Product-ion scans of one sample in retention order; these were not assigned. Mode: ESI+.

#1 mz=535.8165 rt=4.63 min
strong (>30%): 133.086 144.076 166.090 177.111

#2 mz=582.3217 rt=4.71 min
strong (>30%): 582.320
medium (5-30%): 133.085 177.113

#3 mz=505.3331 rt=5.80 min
strong (>30%): 503.319 505.333

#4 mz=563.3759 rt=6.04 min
strong (>30%): 563.376
weak (<5%): 562.367

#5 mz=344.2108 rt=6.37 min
strong (>30%): 240.231 344.211
medium (5-30%): 241.237 328.185 329.184

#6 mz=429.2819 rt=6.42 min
strong (>30%): 429.282
medium (5-30%): 387.240 388.235

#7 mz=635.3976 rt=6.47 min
strong (>30%): 635.395
medium (5-30%): 563.379 564.369
weak (<5%): 545.373 633.348

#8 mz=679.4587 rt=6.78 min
strong (>30%): 679.459
weak (<5%): 679.350

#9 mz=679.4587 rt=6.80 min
strong (>30%): 679.459

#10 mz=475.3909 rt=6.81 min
strong (>30%): 240.232
medium (5-30%): 236.167 241.235 475.393
weak (<5%): 183.175 237.169 242.235

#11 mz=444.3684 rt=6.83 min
strong (>30%): 307.263 444.368
medium (5-30%): 95.085 99.045 105.071 109.102 119.086 133.102 135.115 147.117 161.131 189.163 245.225 246.230 308.263 325.273
weak (<5%): 123.115 323.255

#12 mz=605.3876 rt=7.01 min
strong (>30%): 605.387
medium (5-30%): 227.132
weak (<5%): 397.220

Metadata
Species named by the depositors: Homo sapiens
Mass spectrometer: maXis
Material: child mattress dust
Health: no asthma
Dataset: Mattress Dust
